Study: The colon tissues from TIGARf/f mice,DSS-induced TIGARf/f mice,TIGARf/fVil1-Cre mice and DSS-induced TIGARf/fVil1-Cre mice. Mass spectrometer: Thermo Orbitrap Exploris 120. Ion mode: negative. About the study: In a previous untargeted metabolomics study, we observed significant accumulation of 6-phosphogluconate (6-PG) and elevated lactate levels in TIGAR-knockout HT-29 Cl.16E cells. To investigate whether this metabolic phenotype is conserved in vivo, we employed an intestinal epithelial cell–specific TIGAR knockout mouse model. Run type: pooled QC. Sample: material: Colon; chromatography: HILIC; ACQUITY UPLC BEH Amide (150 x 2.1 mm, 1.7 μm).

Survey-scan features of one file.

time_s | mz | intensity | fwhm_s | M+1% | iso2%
40 | 371.004 | 2.0e5 | 3 | - | -
40 | 266.022 | 1.5e5 | 2 | - | -
40 | 348.038 | 1.1e5 | 4 | - | -
40 | 206.011 | 3.6e4 | 4 | - | -
42 | 190.016 | 7.7e4 | 2 | - | -
42 | 300.027 | 7.1e4 | 3 | - | -
42 | 183.013 | 4.0e4 | 4 | - | -
42 | 166.016 | 3.3e4 | 5 | - | -
43 | 169.016 | 2.5e5 | 2 | - | -
43 | 170.000 | 2.0e5 | 2 | - | -
43 | 165.020 | 1.4e5 | 4 | - | -
43 | 370.202 | 5.5e4 | 2 | - | -
43 | 199.026 | 3.1e4 | 2 | - | -
43 | 266.032 | 2.8e4 | 4 | - | -
43 | 158.000 | 1.7e5 | 2 | - | -
43 | 209.023 | 1.3e5 | 2 | - | -
43 | 161.022 | 5.0e4 | 3 | - | -
43 | 159.042 | 3.3e4 | 4 | - | -
44 | 383.010 | 2.3e5 | 2 | - | -
44 | 340.004 | 1.4e5 | 2 | - | -
44 | 181.016 | 8.4e4 | 4 | - | -
44 | 187.026 | 9.2e4 | 2 | - | -
44 | 183.031 | 2.8e4 | 9 | - | -
45 | 393.137 | 2.2e5 | 3 | 20 | -
45 | 366.049 | 4.9e4 | 3 | - | -
46 | 210.994 | 2.0e5 | 3 | - | -
46 | 239.067 | 1.4e5 | 3 | - | -
46 | 355.194 | 6.9e4 | 3 | - | -
46 | 231.992 | 6.0e4 | 3 | - | -
47 | 351.038 | 1.8e5 | 3 | - | -
47 | 348.038 | 1.7e5 | 2 | - | -
47 | 185.010 | 1.7e5 | 4 | - | -
47 | 285.117 | 1.2e5 | 2 | - | -
47 | 341.179 | 1.1e5 | 2 | - | -
47 | 217.976 | 1.0e5 | 2 | - | -
47 | 226.037 | 1.0e5 | 2 | - | -
47 | 267.124 | 4.8e4 | 4 | - | -
47 | 236.021 | 2.8e4 | 4 | - | -
48 | 204.981 | 1.4e5 | 4 | - | -
48 | 254.032 | 6.3e4 | 4 | - | -
48 | 153.020 | 3.3e4 | 2 | - | -
49 | 393.987 | 2.2e5 | 2 | - | -
49 | 234.983 | 1.7e5 | 2 | - | -
49 | 282.135 | 1.6e5 | 2 | - | -
49 | 183.013 | 1.5e5 | 3 | - | -
49 | 211.036 | 1.2e5 | 3 | - | -
49 | 367.033 | 7.6e4 | 3 | - | -
49 | 236.979 | 5.2e4 | 4 | - | -
49 | 229.054 | 9.5e4 | 2 | - | -
49 | 238.072 | 4.5e4 | 4 | - | -
49 | 229.018 | 2.1e4 | 4 | - | -
50 | 351.018 | 2.6e5 | 2 | - | -
50 | 151.040 | 1.9e5 | 2 | - | -
50 | 184.984 | 1.2e5 | 2 | - | -
50 | 244.997 | 9.8e4 | 2 | - | -
50 | 194.942 | 7.8e4 | 2 | - | -
50 | 160.015 | 4.1e4 | 4 | - | -
50 | 382.024 | 2.1e4 | 4 | - | -
50 | 377.992 | 2.3e5 | 2 | - | -
50 | 295.839 | 1.9e5 | 2 | - | -
50 | 269.045 | 1.7e5 | 2 | - | -
50 | 230.013 | 1.2e5 | 2 | - | -
50 | 293.841 | 1.0e5 | 2 | - | -
50 | 297.837 | 8.7e4 | 2 | - | -
50 | 349.241 | 8.4e4 | 2 | - | -
50 | 320.036 | 7.3e4 | 2 | - | -
50 | 286.000 | 5.2e4 | 3 | - | -
50 | 259.028 | 4.9e4 | 4 | - | -
50 | 273.149 | 2.2e4 | 8 | - | -
51 | 365.236 | 1.4e5 | 2 | - | -
51 | 307.195 | 1.4e5 | 2 | - | -
51 | 232.987 | 1.0e5 | 2 | - | -
51 | 351.220 | 5.1e4 | 5 | - | -
52 | 378.156 | 2.4e5 | 2 | 18 | -
52 | 365.033 | 8.7e4 | 3 | - | -
52 | 366.028 | 2.7e5 | 5 | - | -
52 | 323.190 | 2.0e5 | 2 | - | -
53 | 391.177 | 2.0e5 | 2 | - | -
53 | 369.225 | 2.9e4 | 7 | - | -
53 | 349.156 | 2.7e4 | 6 | - | -
53 | 227.031 | 2.1e4 | 2 | - | -
53 | 285.135 | 1.6e5 | 2 | - | -
53 | 337.039 | 8.4e4 | 8 | - | -
53 | 269.212 | 7.3e4 | 3 | - | -
53 | 383.222 | 6.3e4 | 5 | - | -
54 | 367.215 | 2.7e5 | 2 | - | -
54 | 346.177 | 2.4e5 | 2 | - | -
55 | 180.879 | 1.6e5 | 3 | - | -
55 | 275.023 | 1.3e5 | 2 | - | -
55 | 190.884 | 1.1e5 | 2 | - | -
55 | 192.884 | 8.7e4 | 3 | - | -
55 | 338.225 | 2.4e5 | 2 | - | -
55 | 160.038 | 2.2e5 | 6 | - | -
55 | 240.059 | 2.2e5 | 3 | - | -
55 | 241.057 | 2.1e5 | 3 | - | -
55 | 337.218 | 2.0e5 | 2 | - | -
55 | 323.223 | 1.7e5 | 2 | - | -
55 | 231.944 | 1.3e5 | 5 | - | -
55 | 155.874 | 1.3e5 | 4 | - | -
55 | 307.159 | 1.0e5 | 2 | - | -
